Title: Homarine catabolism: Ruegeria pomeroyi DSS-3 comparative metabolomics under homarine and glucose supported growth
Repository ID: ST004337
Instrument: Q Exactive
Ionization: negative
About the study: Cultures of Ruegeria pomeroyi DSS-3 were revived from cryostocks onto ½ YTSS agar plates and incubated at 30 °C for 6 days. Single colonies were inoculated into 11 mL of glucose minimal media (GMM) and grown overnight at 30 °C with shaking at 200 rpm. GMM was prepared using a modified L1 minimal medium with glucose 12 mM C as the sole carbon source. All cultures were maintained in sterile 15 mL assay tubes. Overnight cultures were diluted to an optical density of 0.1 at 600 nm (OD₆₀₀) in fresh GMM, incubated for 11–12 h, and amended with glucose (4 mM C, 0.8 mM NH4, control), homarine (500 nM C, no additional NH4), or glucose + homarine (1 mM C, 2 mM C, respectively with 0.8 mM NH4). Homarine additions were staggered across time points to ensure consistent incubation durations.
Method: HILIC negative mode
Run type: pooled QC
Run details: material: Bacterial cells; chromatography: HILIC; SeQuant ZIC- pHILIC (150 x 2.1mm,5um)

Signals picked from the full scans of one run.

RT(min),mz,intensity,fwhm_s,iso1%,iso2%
24.70,192.0884,7.0e4,8,-,-
24.70,73.0395,6.9e4,32,-,-
24.70,205.1592,5.2e4,8,-,-
24.72,138.0379,1.4e5,53,-,-
24.72,61.0166,1.0e5,10,-,-
24.72,61.1156,7.7e4,8,-,-
24.72,162.0412,7.5e4,7,-,-
24.72,215.0681,7.3e4,16,-,-
24.72,125.0539,7.0e4,12,-,-
24.72,149.0822,6.1e4,15,-,-
24.73,227.2817,9.0e4,23,-,-
24.73,194.0677,8.2e4,63,-,-
24.73,204.0409,7.5e4,20,-,-
24.73,156.0769,5.7e4,17,-,-
24.75,115.0501,2.3e5,67,-,-
24.75,168.0770,1.8e5,26,-,-
24.75,181.0611,1.1e5,16,-,-
24.75,103.0289,7.2e4,16,-,-
24.75,120.9711,6.8e4,5,-,-
24.75,157.0115,6.8e4,11,-,-
24.75,206.0760,5.9e4,7,-,-
24.76,192.0408,1.9e5,30,-,-
24.76,172.0508,1.8e5,22,-,-
24.76,99.0551,1.6e5,77,-,-
24.76,248.0788,1.5e5,18,-,-
24.76,172.9760,1.2e5,18,-,-
24.76,184.0356,1.2e5,38,-,-
24.76,75.0187,9.2e4,44,-,-
24.76,201.0412,9.0e4,65,-,-
24.76,245.0789,8.5e4,8,-,-
24.76,195.0405,8.2e4,16,-,-
24.76,290.0895,7.9e4,15,-,-
24.76,292.0689,7.6e4,8,-,-
24.76,264.0740,7.3e4,12,-,-
24.76,208.0834,6.6e4,5,-,-
24.78,235.0834,1.4e5,40,-,-
24.78,161.0347,9.4e4,13,-,-
24.78,158.0561,8.6e4,13,-,-
24.78,267.0736,7.0e4,14,-,-
24.81,232.0836,2.2e5,47,-,-
24.81,93.0445,1.3e5,53,-,-
24.81,164.0568,1.1e5,47,-,-
24.81,251.0785,8.9e4,45,-,-
24.81,262.0946,8.7e4,14,-,-
24.81,252.0737,7.0e4,24,-,-
24.81,123.4070,5.4e4,6,-,-
24.81,218.0567,4.2e4,6,-,-
24.82,189.0411,2.3e5,59,-,-
24.82,149.0540,1.8e5,87,-,-
24.82,233.0677,1.3e5,46,-,-
24.82,80.0241,9.7e4,34,-,-
24.82,82.9597,7.0e4,22,-,-
24.82,202.0616,6.7e4,12,-,-
24.82,121.0144,6.7e4,9,-,-
24.84,117.0180,2.8e5,66,-,-
24.84,188.0570,2.3e5,98,-,-
24.84,206.0566,1.7e5,27,-,-
24.84,139.0615,1.4e5,30,-,-
24.84,174.0301,1.3e5,58,-,-
24.84,165.0490,1.1e5,9,-,-
24.84,174.0412,1.1e5,34,-,-
24.84,224.0674,1.1e5,15,-,-
24.84,247.0836,9.3e4,19,-,-
24.84,216.0522,8.8e4,18,-,-
24.84,156.0558,8.6e4,12,-,-
24.84,136.0393,7.8e4,29,-,-
24.84,259.0950,6.3e4,10,-,-
24.84,250.0946,5.8e4,14,-,-
24.84,285.1109,5.5e4,5,-,-
24.84,200.0670,5.0e4,8,-,-
24.84,240.0888,4.6e4,8,-,-
24.85,135.0382,1.5e5,70,-,-
24.85,294.0846,8.0e4,10,-,-
24.85,188.9538,7.7e4,8,-,-
24.85,156.9074,6.8e4,7,-,-
24.85,276.0738,6.8e4,10,-,-
24.85,61.0036,6.5e4,5,-,-
24.87,336.0953,6.9e4,14,-,-
24.89,197.0674,1.3e5,32,-,-
24.89,152.0819,7.4e4,6,-,-
24.89,63.9994,5.5e4,7,-,-
24.90,221.0676,2.5e5,63,-,-
24.90,204.0772,6.7e4,11,-,-
24.90,229.0728,6.1e4,10,-,-
24.90,195.0406,5.9e4,7,-,-
24.90,246.0632,5.5e4,6,-,-
24.90,192.0883,5.5e4,5,-,-
24.92,237.0626,1.0e5,44,-,-
24.92,166.0534,8.0e4,25,-,-
24.92,172.9571,7.7e4,8,-,-
24.92,125.0538,7.6e4,8,-,-
24.92,180.9573,6.5e4,15,-,-
24.92,256.0839,5.3e4,10,-,-
24.92,156.0486,4.7e4,7,-,-
24.93,122.0236,2.2e5,48,-,-
24.93,102.0548,1.5e5,49,-,-
24.93,137.0709,5.9e4,6,-,-
